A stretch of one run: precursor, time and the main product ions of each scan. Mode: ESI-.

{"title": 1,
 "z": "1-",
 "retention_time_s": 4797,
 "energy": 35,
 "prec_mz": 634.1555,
 "m_z": [201.1540, 296.3135, 307.1876, 314.9589, 325.7865, 430.8726, 443.3662, 461.5250, 550.2457, 566.3117, 571.6567, 587.4460, 588.2763, 597.5223, 598.4132, 606.1406, 615.3417, 616.3641],
 "intensity": [40, 31, 33, 43, 32, 32, 54, 38, 84, 58, 36, 100, 69, 97, 42, 29, 68, 97]}

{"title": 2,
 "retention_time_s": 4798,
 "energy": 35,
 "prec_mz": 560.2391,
 "m_z": [255.2868, 363.2184, 399.3396, 476.3748, 514.3369, 542.3055, 543.9980],
 "intensity": [2, 3, 2, 100, 7, 4, 3]}

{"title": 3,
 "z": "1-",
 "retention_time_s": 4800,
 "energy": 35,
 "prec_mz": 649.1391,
 "m_z": [295.1989, 320.1240, 368.2540, 387.2593, 429.1011, 453.2225, 486.2404, 523.1368, 535.3239, 575.1502, 577.3311, 595.2550, 598.8522, 602.5547, 605.1844, 605.8735, 613.7111, 631.3963],
 "intensity": [3, 3, 9, 5, 4, 4, 8, 3, 4, 4, 4, 9, 4, 6, 100, 5, 6, 4]}

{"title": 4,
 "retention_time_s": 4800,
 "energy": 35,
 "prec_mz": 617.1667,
 "m_z": [197.0661, 308.9781, 341.2827, 369.2604, 390.0956, 429.2224, 487.3401, 508.7186, 525.2722, 551.1301, 557.6148, 571.3328, 581.6530, 587.9196, 599.4814],
 "intensity": [2, 4, 2, 6, 3, 3, 4, 4, 85, 2, 2, 100, 2, 3, 7]}

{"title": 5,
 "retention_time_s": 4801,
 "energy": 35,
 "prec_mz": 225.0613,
 "m_z": [165.1972, 179.0878, 180.9478, 192.9897, 207.0793, 209.0740],
 "intensity": [4, 25, 4, 3, 100, 4]}

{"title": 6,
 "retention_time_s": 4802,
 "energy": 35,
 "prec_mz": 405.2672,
 "m_z": [248.0798, 341.3174, 359.2453, 377.2816, 387.3645],
 "intensity": [3, 29, 100, 2, 16]}

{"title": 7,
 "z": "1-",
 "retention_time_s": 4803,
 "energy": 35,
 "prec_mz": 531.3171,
 "m_z": [207.1524, 243.1576, 243.9510, 285.3039, 297.0684, 388.4485, 416.2990, 443.5056, 450.3183, 455.2542, 457.2026, 481.0950, 485.2476, 487.3542, 495.2379, 496.1453, 501.2946, 513.7780],
 "intensity": [100, 11, 9, 9, 19, 9, 23, 7, 7, 8, 15, 10, 36, 15, 38, 72, 9, 14]}

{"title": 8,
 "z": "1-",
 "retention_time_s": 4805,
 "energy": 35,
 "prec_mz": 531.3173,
 "m_z": [187.2220, 201.0818, 207.0928, 259.2947, 268.0102, 295.2988, 383.4413, 407.1079, 421.3914, 429.1615, 432.4603, 480.0130, 485.0756, 496.3128, 503.2070, 504.0666, 513.4239, 518.8065],
 "intensity": [9, 4, 100, 8, 5, 30, 5, 5, 4, 5, 7, 5, 41, 35, 11, 4, 12, 5]}

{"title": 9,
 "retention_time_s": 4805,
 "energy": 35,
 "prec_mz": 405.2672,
 "m_z": [341.3896, 359.2718, 387.3819, 390.1071],
 "intensity": [33, 100, 18, 5]}

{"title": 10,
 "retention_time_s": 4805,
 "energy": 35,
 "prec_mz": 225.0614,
 "m_z": [165.0248, 178.9689, 181.1479, 196.1899, 207.1622, 209.1541],
 "intensity": [3, 28, 4, 2, 100, 5]}

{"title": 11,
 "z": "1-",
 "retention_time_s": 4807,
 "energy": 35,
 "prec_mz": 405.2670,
 "m_z": [341.3086, 359.2675, 387.3783, 389.2820],
 "intensity": [36, 100, 14, 2]}

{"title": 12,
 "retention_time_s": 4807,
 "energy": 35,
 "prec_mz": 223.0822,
 "m_z": [162.9884, 179.1716, 181.0687],
 "intensity": [100, 3, 4]}

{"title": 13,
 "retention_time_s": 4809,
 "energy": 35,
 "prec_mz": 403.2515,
 "m_z": [171.0945, 247.2167, 314.3324, 327.2886, 333.1596, 335.3157, 339.3346, 341.3446, 343.2260, 344.1438, 345.0227, 357.1588, 358.9914, 365.1507, 375.9363, 385.2845, 388.0475, 389.1655],
 "intensity": [4, 3, 3, 2, 2, 2, 100, 5, 8, 2, 5, 99, 15, 6, 5, 36, 79, 29]}

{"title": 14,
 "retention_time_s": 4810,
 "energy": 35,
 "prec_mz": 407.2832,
 "m_z": [329.3123, 343.3815, 361.1596, 363.3308, 389.4189],
 "intensity": [4, 15, 12, 3, 100]}

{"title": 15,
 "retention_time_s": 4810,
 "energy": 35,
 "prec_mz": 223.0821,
 "m_z": [163.0221, 177.0632, 179.0169, 181.0660, 205.1975],
 "intensity": [100, 2, 8, 3, 6]}

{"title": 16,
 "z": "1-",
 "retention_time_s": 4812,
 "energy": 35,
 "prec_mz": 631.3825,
 "m_z": [339.8989, 453.3239, 455.5333, 459.4719, 509.5684, 511.3869, 513.5176, 527.5997, 533.3972, 537.6282, 543.6130, 551.8367, 555.4854, 563.3313, 571.3058, 574.4747, 585.2449, 613.4943],
 "intensity": [4, 9, 89, 4, 58, 6, 4, 8, 3, 3, 3, 3, 100, 3, 6, 3, 4, 41]}

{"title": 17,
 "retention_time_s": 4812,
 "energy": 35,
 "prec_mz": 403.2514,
 "m_z": [152.9027, 245.0922, 263.0962, 307.0541, 339.2190, 357.1346, 359.1236, 360.1278, 375.0379, 375.9698, 385.2959, 388.2757, 389.1277],
 "intensity": [4, 2, 2, 2, 100, 80, 8, 5, 4, 5, 18, 37, 5]}

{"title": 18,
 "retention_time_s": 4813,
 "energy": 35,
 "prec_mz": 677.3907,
 "m_z": [363.3618, 469.7042, 476.2213, 489.4621, 588.4515, 591.3846, 593.1414, 597.8051, 603.2470, 630.9088, 633.3456, 641.6761, 645.3495, 646.9032, 649.0800, 659.4057, 660.6866, 675.7272],
 "intensity": [19, 33, 19, 20, 34, 23, 41, 22, 46, 47, 80, 100, 46, 73, 30, 90, 26, 46]}

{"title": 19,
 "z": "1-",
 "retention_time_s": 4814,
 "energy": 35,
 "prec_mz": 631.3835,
 "m_z": [201.1909, 254.9578, 455.4596, 483.4376, 497.4510, 509.6196, 511.5403, 513.5678, 527.6230, 533.7312, 551.5762, 555.5391, 563.3900, 571.4782, 585.3681, 586.5337, 593.3378, 613.4297],
 "intensity": [3, 3, 100, 8, 5, 65, 10, 4, 11, 3, 4, 96, 3, 9, 7, 3, 3, 53]}

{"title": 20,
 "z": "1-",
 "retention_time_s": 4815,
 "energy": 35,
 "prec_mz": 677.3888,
 "m_z": [201.1847, 304.1590, 435.1090, 441.3319, 449.3629, 479.5802, 483.2418, 501.5460, 550.5280, 561.7597, 567.8505, 593.6220, 614.5033, 631.2280, 634.2709, 659.2181, 660.6310, 668.4922],
 "intensity": [18, 25, 33, 44, 20, 30, 51, 39, 34, 24, 20, 27, 100, 29, 22, 82, 21, 21]}

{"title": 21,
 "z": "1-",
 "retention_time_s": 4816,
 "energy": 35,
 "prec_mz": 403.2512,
 "m_z": [162.9407, 182.8016, 252.2610, 263.0656, 287.1931, 292.2006, 313.3237, 319.2116, 339.3656, 357.1122, 359.3517, 361.2228, 363.1881, 369.2523, 384.6668, 385.4117, 387.9121, 388.8203],
 "intensity": [3, 4, 3, 6, 3, 5, 3, 3, 90, 100, 5, 3, 5, 6, 10, 18, 68, 5]}

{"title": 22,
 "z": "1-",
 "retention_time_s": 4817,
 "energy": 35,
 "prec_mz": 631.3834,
 "m_z": [447.3909, 453.4510, 455.5076, 467.3260, 483.5510, 497.4251, 509.5259, 511.5950, 527.4008, 533.5835, 551.3121, 555.5406, 571.4184, 613.5217],
 "intensity": [2, 8, 100, 2, 6, 5, 70, 5, 5, 3, 6, 70, 14, 39]}

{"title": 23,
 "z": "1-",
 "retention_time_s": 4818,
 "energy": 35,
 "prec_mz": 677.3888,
 "m_z": [215.1458, 329.1595, 431.3821, 440.7035, 449.2483, 465.3777, 498.8489, 513.4938, 577.5560, 593.0123, 615.2056, 625.2130, 633.4523, 640.3318, 645.1929, 655.8081, 659.3600, 663.2285],
 "intensity": [37, 36, 52, 39, 55, 99, 51, 38, 85, 80, 38, 44, 86, 52, 38, 70, 57, 100]}

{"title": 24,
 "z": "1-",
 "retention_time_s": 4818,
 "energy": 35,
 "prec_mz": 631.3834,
 "m_z": [439.7228, 453.4554, 455.4862, 483.3970, 497.5548, 509.5317, 510.5143, 511.4929, 527.3736, 528.5283, 534.5667, 551.4703, 552.5093, 555.4987, 556.5629, 571.3768, 613.4483, 614.4592],
 "intensity": [2, 10, 100, 7, 2, 42, 20, 4, 5, 4, 3, 5, 5, 62, 26, 10, 44, 22]}

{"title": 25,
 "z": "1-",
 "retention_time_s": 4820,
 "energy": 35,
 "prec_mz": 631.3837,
 "m_z": [320.0571, 453.4628, 454.4755, 455.4751, 456.5157, 483.5527, 509.5049, 510.4738, 511.4505, 527.5269, 528.6079, 551.5082, 555.4508, 556.5414, 571.6826, 572.2913, 613.4304, 614.4149],
 "intensity": [2, 7, 4, 100, 30, 4, 48, 26, 7, 8, 5, 5, 65, 19, 3, 5, 35, 16]}

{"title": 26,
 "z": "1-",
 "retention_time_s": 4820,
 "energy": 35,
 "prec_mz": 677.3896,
 "m_z": [303.7562, 319.8203, 422.2108, 430.2343, 450.3703, 476.3502, 498.1008, 548.0086, 573.7276, 589.6779, 590.4449, 603.4671, 605.4433, 613.6395, 631.8209, 641.1353, 642.2319, 660.4060],
 "intensity": [25, 22, 26, 32, 26, 21, 27, 21, 59, 28, 28, 15, 19, 35, 100, 25, 23, 94]}

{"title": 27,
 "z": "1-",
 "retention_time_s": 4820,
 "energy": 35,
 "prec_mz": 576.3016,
 "m_z": [225.2180, 293.1537, 325.3149, 358.3086, 417.2759, 491.2902, 492.2831, 493.6589, 496.8779, 500.4338, 503.2254, 517.7234, 520.2244, 530.2004, 532.4641, 549.6164, 553.4525, 558.2211],
 "intensity": [12, 17, 17, 11, 11, 20, 34, 13, 25, 16, 18, 14, 11, 12, 100, 21, 10, 43]}

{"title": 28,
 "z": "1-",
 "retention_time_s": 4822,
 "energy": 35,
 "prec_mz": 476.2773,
 "m_z": [279.2885],
 "intensity": [100]}

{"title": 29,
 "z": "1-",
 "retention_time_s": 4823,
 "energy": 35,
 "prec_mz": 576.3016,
 "m_z": [252.1209, 290.7292, 320.2324, 392.3020, 409.4921, 470.0702, 497.5724, 512.4153, 518.7138, 529.2661, 529.9551, 532.6268, 540.3456, 554.0145, 557.4820, 558.4091, 561.0082, 561.6705],
 "intensity": [7, 11, 7, 12, 20, 9, 35, 9, 7, 19, 29, 100, 11, 13, 11, 18, 10, 13]}

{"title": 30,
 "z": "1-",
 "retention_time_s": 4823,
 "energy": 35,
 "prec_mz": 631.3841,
 "m_z": [453.5106, 455.4273, 456.5315, 483.5476, 497.3687, 509.4908, 510.5270, 511.5245, 512.4638, 527.6193, 528.4698, 551.4305, 552.4962, 555.5173, 556.4896, 571.4372, 613.4423, 614.4567],
 "intensity": [5, 100, 37, 7, 3, 63, 17, 5, 4, 5, 4, 6, 5, 54, 33, 5, 37, 16]}

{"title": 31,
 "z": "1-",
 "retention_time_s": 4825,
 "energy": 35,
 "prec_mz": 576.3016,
 "m_z": [172.9799, 424.3098, 433.3162, 442.3640, 480.3329, 484.7334, 488.3591, 491.8981, 505.3553, 514.3851, 530.7730, 531.4398, 532.1754, 534.1115, 540.5322, 547.0383, 549.3301, 558.2267],
 "intensity": [12, 36, 19, 14, 20, 18, 27, 88, 60, 28, 89, 26, 100, 94, 16, 21, 35, 52]}

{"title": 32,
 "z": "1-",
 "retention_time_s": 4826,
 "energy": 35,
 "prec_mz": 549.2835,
 "m_z": [295.3569, 306.1185, 309.2753, 339.2111, 353.3344, 379.4055, 409.1602, 413.2941, 415.0303, 417.2692, 446.4105, 490.2958, 505.5184, 513.4534, 521.5319, 528.7204, 530.8436, 531.6227],
 "intensity": [47, 15, 30, 27, 16, 38, 54, 16, 24, 52, 29, 49, 100, 45, 15, 16, 22, 24]}

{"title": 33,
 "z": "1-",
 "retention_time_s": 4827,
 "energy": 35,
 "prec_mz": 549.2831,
 "m_z": [157.0746, 207.1361, 306.1831, 329.2772, 338.8770, 369.3798, 381.1100, 447.4630, 461.8862, 464.9506, 479.3135, 486.3115, 505.2973, 511.3391, 513.3484, 517.5656, 521.3949, 531.6262],
 "intensity": [16, 7, 44, 13, 7, 19, 9, 8, 32, 7, 28, 11, 100, 21, 61, 24, 21, 61]}

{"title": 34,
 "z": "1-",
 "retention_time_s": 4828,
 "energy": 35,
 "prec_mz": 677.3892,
 "m_z": [220.0928, 245.2117, 346.4078, 468.3976, 479.4574, 483.2421, 540.4745, 543.4453, 591.6681, 597.5176, 618.3942, 632.2469, 639.9850, 646.5726, 650.2697, 659.3910, 660.9399],
 "intensity": [17, 36, 8, 19, 21, 45, 23, 49, 19, 31, 41, 100, 9, 8, 32, 17, 13]}

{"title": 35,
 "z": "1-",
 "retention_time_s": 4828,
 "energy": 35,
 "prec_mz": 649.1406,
 "m_z": [217.1429, 219.0944, 247.2903, 260.2749, 317.2787, 418.2661, 519.3614, 586.2178, 587.4702, 602.5542, 603.3903, 604.7006, 605.4020, 611.9036, 612.7607, 617.8129, 631.6057],
 "intensity": [4, 2, 2, 3, 2, 4, 3, 4, 9, 6, 3, 14, 100, 4, 9, 8, 4]}

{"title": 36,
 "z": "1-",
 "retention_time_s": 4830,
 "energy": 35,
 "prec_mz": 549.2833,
 "m_z": [217.8880, 277.0130, 392.2408, 402.7444, 409.8949, 433.4698, 435.4208, 452.8062, 464.9341, 469.7920, 486.3165, 489.2603, 503.5329, 505.3922, 513.2794, 521.5672, 530.5643, 531.1851],
 "intensity": [16, 55, 19, 28, 76, 15, 14, 47, 15, 15, 15, 26, 100, 47, 33, 16, 24, 27]}

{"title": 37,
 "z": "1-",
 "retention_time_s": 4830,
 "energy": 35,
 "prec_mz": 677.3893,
 "m_z": [250.3080, 266.1331, 417.5025, 420.3906, 441.4661, 464.4485, 526.2603, 594.7036, 596.7350, 600.1921, 606.4291, 616.6019, 627.5461, 631.9139, 638.0785, 655.4135, 660.5593, 662.6917],
 "intensity": [20, 12, 18, 12, 19, 13, 12, 80, 10, 30, 11, 14, 18, 40, 18, 18, 100, 20]}

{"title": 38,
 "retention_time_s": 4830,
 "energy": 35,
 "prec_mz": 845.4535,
 "m_z": [277.3280, 331.2105, 372.2940, 397.2793, 415.2389, 514.2358, 515.1812, 521.8471, 567.2298, 585.3203, 594.5240, 665.4695, 683.4557, 781.0600, 784.8399, 795.1320, 798.0890, 827.3798],
 "intensity": [11, 4, 3, 22, 22, 5, 6, 3, 72, 100, 3, 3, 8, 27, 4, 3, 4, 10]}

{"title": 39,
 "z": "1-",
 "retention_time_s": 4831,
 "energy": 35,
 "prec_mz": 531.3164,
 "m_z": [185.0954, 207.1223, 352.1161, 355.0130, 381.2455, 425.5209, 426.9838, 439.2839, 459.4365, 467.3674, 468.3787, 484.8331, 485.4544, 487.2885, 488.3160, 495.1740, 496.3088, 513.6723],
 "intensity": [10, 44, 10, 35, 12, 12, 9, 15, 7, 17, 12, 20, 100, 30, 22, 11, 53, 32]}

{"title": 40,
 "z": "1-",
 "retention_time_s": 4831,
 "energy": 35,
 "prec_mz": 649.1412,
 "m_z": [304.2563, 341.2556, 363.2256, 377.0047, 383.1898, 441.4292, 472.2088, 523.2929, 545.6372, 557.3913, 562.8658, 575.0483, 580.4734, 587.3583, 591.4160, 602.2380, 603.3380, 605.2548],
 "intensity": [4, 3, 3, 3, 3, 3, 4, 4, 5, 3, 6, 3, 3, 4, 3, 5, 7, 100]}

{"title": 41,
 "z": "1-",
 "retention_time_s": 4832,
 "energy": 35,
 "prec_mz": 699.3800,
 "m_z": [397.0778, 495.5247, 631.4861, 653.2636, 681.7430],
 "intensity": [7, 6, 18, 100, 3]}

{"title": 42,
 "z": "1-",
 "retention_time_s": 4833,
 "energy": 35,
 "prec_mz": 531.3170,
 "m_z": [207.1326, 218.9721, 235.1103, 258.1623, 319.1411, 329.2512, 383.1177, 435.2440, 447.1099, 457.4988, 477.1051, 485.2818, 495.0425, 496.1937, 503.4782, 507.7587, 513.0460, 516.3527],
 "intensity": [62, 4, 3, 6, 20, 10, 4, 8, 14, 14, 4, 70, 19, 100, 12, 4, 18, 7]}

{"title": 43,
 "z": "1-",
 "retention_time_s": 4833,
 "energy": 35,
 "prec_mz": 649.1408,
 "m_z": [440.3565, 503.2539, 504.5217, 602.5235, 603.5704, 605.3453],
 "intensity": [2, 2, 3, 2, 3, 100]}

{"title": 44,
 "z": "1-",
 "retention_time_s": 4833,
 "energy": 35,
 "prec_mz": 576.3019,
 "m_z": [269.9108, 289.0848, 333.2263, 371.3217, 391.3438, 424.3848, 434.9651, 461.4824, 493.4428, 506.2907, 508.3687, 509.1234, 531.0969, 532.6481, 541.1012, 547.3821, 549.4030, 559.4556],
 "intensity": [26, 45, 29, 34, 62, 22, 35, 37, 38, 55, 35, 40, 100, 55, 55, 27, 92, 34]}

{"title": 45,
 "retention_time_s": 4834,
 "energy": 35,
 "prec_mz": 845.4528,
 "m_z": [261.3289, 387.2842, 397.2133, 415.3395, 514.9017, 537.4384, 549.5490, 567.3252, 585.4249, 629.2311, 665.3245, 695.2595, 745.3942, 759.7141, 781.0663, 799.9506, 826.6085, 827.5351],
 "intensity": [6, 4, 65, 12, 12, 4, 9, 92, 100, 4, 12, 5, 9, 8, 31, 6, 5, 21]}

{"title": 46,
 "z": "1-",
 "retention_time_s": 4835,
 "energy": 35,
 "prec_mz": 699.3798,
 "m_z": [397.2471, 631.6314, 653.2682],
 "intensity": [5, 10, 100]}

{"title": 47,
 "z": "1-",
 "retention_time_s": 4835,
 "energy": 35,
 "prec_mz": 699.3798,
 "m_z": [391.3363, 631.8222, 632.6776, 653.2732, 654.2433, 655.3232, 661.2307, 668.3325],
 "intensity": [6, 14, 9, 28, 100, 3, 2, 4]}

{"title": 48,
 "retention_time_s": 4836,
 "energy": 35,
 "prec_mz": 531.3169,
 "m_z": [207.1264, 244.0715, 267.3260, 281.0703, 295.2689, 333.2126, 341.2789, 347.1924, 447.4039, 455.2272, 460.5217, 484.6672, 485.3600, 486.2873, 495.4208, 496.1754, 513.3184, 514.1633],
 "intensity": [100, 8, 6, 10, 22, 10, 7, 9, 6, 8, 7, 57, 41, 17, 24, 27, 14, 17]}

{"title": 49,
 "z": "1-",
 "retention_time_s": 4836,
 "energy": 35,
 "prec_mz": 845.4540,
 "m_z": [397.2613, 415.2997, 514.0869, 567.4782, 576.4518, 585.4037, 665.4714, 747.5669, 761.1924, 771.3577, 780.9503, 787.2353, 801.0946, 808.3862, 809.7492, 816.6635, 817.6752, 827.4279],
 "intensity": [20, 17, 6, 46, 5, 100, 7, 4, 4, 4, 32, 4, 4, 5, 5, 3, 4, 19]}

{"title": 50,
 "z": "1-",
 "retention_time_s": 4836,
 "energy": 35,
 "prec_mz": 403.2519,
 "m_z": [137.0813, 241.2377, 263.2469, 283.1862, 289.1738, 313.3246, 339.3062, 341.3157, 344.0391, 357.2352, 359.0956, 384.8074, 387.4274, 388.4263],
 "intensity": [2, 6, 3, 3, 8, 4, 100, 2, 2, 85, 13, 7, 8, 7]}

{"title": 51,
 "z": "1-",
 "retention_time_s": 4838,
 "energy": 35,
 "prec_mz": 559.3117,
 "m_z": [253.1530, 277.2819, 513.1257],
 "intensity": [9, 88, 100]}

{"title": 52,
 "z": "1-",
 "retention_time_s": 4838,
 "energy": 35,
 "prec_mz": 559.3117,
 "m_z": [253.1291, 254.2224, 277.2558, 278.3110, 513.2972, 514.2601],
 "intensity": [8, 5, 60, 68, 32, 100]}

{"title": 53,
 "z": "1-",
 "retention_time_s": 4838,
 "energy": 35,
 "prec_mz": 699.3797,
 "m_z": [397.1697, 631.4997, 653.2516],
 "intensity": [4, 4, 100]}

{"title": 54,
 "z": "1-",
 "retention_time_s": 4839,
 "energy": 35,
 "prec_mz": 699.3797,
 "m_z": [397.2574, 414.9863, 545.7449, 584.6069, 631.5809, 632.5280, 653.4913, 654.3978],
 "intensity": [4, 2, 2, 2, 3, 6, 31, 100]}

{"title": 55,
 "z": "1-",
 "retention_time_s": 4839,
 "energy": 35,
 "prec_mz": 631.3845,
 "m_z": [427.2471, 453.3737, 455.5432, 493.8477, 509.4531, 511.5131, 513.4510, 525.3228, 527.5865, 533.6282, 551.5253, 555.4816, 571.5274, 612.8232, 613.6223],
 "intensity": [2, 3, 100, 3, 47, 7, 2, 2, 7, 4, 8, 44, 5, 6, 29]}

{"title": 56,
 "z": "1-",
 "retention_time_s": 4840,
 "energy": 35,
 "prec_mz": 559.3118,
 "m_z": [253.1689, 277.3273, 512.5726, 513.2199],
 "intensity": [12, 100, 5, 94]}

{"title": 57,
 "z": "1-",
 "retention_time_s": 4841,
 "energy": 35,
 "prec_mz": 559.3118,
 "m_z": [253.1510, 254.1136, 277.2687, 278.2274, 513.1663, 514.2267],
 "intensity": [14, 6, 58, 65, 22, 100]}

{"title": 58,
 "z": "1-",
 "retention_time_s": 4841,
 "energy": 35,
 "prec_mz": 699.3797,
 "m_z": [395.1149, 397.2911, 573.6349, 616.2307, 626.0320, 631.5244, 632.5673, 653.5164, 654.3723, 673.2749, 682.1476],
 "intensity": [2, 5, 2, 2, 3, 3, 7, 52, 100, 3, 7]}

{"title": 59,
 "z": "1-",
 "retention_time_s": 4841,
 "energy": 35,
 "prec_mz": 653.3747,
 "m_z": [235.0415, 287.0798, 397.1871, 415.2967],
 "intensity": [8, 4, 100, 50]}

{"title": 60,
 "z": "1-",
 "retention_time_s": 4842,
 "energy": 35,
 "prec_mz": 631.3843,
 "m_z": [447.3354, 453.4046, 455.5154, 497.4034, 509.4851, 510.1034, 511.5859, 513.4094, 527.4741, 537.4208, 555.4370, 563.2200, 571.4681, 573.4130, 585.2145, 587.3676, 613.4128],
 "intensity": [2, 5, 100, 8, 49, 2, 5, 2, 11, 2, 66, 6, 7, 3, 2, 2, 29]}

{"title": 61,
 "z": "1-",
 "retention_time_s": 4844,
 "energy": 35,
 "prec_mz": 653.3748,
 "m_z": [235.1221, 253.0950, 287.1501, 305.1259, 397.1689, 415.1727],
 "intensity": [5, 3, 4, 8, 100, 35]}

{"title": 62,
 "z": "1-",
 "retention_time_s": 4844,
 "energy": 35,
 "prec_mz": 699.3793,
 "m_z": [397.2027, 399.2695, 627.1033, 638.6675, 647.3351, 651.1757, 653.6157, 655.1182, 669.2292, 685.6031],
 "intensity": [3, 2, 2, 3, 2, 3, 12, 100, 3, 4]}

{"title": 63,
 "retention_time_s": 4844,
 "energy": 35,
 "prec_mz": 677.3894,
 "m_z": [246.9685, 277.1990, 293.9208, 307.1999, 323.3125, 327.2529, 353.4053, 367.3309, 402.6673, 419.9155, 441.4158, 487.5558, 581.6882, 593.0737, 601.7906, 605.2418, 645.1838, 659.5842],
 "intensity": [28, 20, 35, 14, 15, 19, 82, 20, 18, 43, 22, 19, 100, 57, 48, 15, 56, 66]}

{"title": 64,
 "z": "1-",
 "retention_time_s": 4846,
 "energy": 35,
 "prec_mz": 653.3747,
 "m_z": [235.0927, 287.1104, 305.1954, 397.2203, 415.1366],
 "intensity": [7, 3, 8, 100, 37]}

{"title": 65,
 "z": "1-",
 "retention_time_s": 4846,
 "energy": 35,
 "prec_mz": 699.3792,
 "m_z": [247.1392, 285.0927, 441.2678, 465.2202, 550.0609, 653.2022, 654.3414, 655.3917, 665.4650, 683.5494],
 "intensity": [4, 3, 4, 3, 2, 5, 34, 100, 5, 8]}

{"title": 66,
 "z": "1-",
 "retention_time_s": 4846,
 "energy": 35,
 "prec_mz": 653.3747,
 "m_z": [190.8553, 235.1167, 287.0541, 287.9736, 305.2443, 334.0697, 397.1927, 398.1870, 415.2946, 416.2385, 549.1943, 608.4379, 618.5770, 636.8318],
 "intensity": [3, 7, 3, 4, 2, 2, 100, 90, 31, 18, 2, 15, 3, 3]}

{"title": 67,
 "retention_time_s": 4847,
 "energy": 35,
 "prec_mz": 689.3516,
 "m_z": [256.1192, 287.1453, 305.2841, 369.2361, 397.2162, 415.3701, 419.9385, 491.4737, 571.0595, 581.1387, 629.3451, 631.4693, 643.1275, 645.5491, 647.0817, 653.2839, 654.8771, 671.2690],
 "intensity": [2, 8, 3, 4, 100, 33, 2, 2, 2, 4, 3, 6, 3, 4, 3, 62, 4, 8]}

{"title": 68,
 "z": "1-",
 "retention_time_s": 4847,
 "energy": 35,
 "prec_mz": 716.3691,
 "m_z": [279.1219, 323.6618, 391.4099, 416.2415, 437.4329, 443.3752, 449.5042, 459.5412, 549.2385, 551.7330, 584.4664, 619.6198, 632.5101, 654.6502, 670.5676, 672.7386, 688.7838, 701.4744],
 "intensity": [19, 75, 24, 40, 36, 31, 38, 22, 41, 100, 96, 20, 36, 29, 22, 35, 52, 38]}

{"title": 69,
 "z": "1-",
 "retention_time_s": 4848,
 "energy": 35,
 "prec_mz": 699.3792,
 "m_z": [399.3096, 553.4754, 639.3257, 653.3474, 654.4615, 655.2806, 683.3592],
 "intensity": [3, 3, 4, 8, 48, 100, 3]}

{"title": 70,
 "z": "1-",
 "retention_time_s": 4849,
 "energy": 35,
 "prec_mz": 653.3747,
 "m_z": [191.9279, 235.0763, 255.2684, 287.0977, 305.1310, 306.2010, 397.1838, 398.2668, 415.1747, 416.3066, 540.0501, 608.2850, 618.3924, 620.4907, 636.3394],
 "intensity": [3, 11, 3, 6, 5, 4, 100, 96, 25, 27, 3, 4, 4, 3, 3]}

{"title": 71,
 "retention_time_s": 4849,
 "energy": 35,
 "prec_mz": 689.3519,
 "m_z": [305.1251, 383.3752, 397.2449, 415.3171, 451.2133, 642.9785, 645.0726, 653.2551, 671.3327],
 "intensity": [3, 3, 100, 42, 14, 4, 8, 53, 5]}

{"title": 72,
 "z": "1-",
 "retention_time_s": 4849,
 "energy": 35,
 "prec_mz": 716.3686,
 "m_z": [239.2898, 280.0838, 345.2621, 463.2424, 467.4401, 569.5132, 570.8107, 592.2601, 599.4805, 617.2249, 623.5453, 624.4240, 632.8118, 636.5347, 655.7877, 658.0967, 671.1647, 709.9072],
 "intensity": [21, 34, 31, 23, 20, 100, 15, 14, 38, 17, 16, 23, 19, 15, 18, 46, 20, 20]}

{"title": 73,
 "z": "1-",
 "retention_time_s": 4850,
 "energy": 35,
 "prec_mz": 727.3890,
 "m_z": [315.2885, 400.3273, 432.7067, 445.4487, 446.9811, 485.2103, 519.4443, 572.6904, 579.4233, 583.3954, 610.6026, 624.6232, 653.3979, 665.4344, 681.2629, 683.3813, 709.2513, 709.8936],
 "intensity": [20, 18, 18, 29, 24, 33, 31, 22, 25, 22, 56, 21, 23, 17, 100, 16, 53, 59]}

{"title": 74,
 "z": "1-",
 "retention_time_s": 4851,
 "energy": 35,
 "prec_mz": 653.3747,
 "m_z": [235.0580, 245.2229, 287.2055, 305.1184, 306.2362, 361.3881, 379.0875, 397.1828, 398.2098, 415.2280, 416.3293, 570.4053, 608.2648, 610.4708, 618.1416, 623.0656, 626.9536, 635.8636],
 "intensity": [13, 3, 5, 13, 6, 3, 3, 84, 100, 33, 28, 3, 6, 3, 3, 4, 2, 3]}

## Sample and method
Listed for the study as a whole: Petroselinum crispum, blank sample
Instrument: LTQ-FT (Thermo Fisher Scientific)
Sample: organism: Petroselinum crispum; treatment: cultivation shelf grown; tissue: shoot; cultivar: Paramount
Study: LC-MS analysis of parsley
Repository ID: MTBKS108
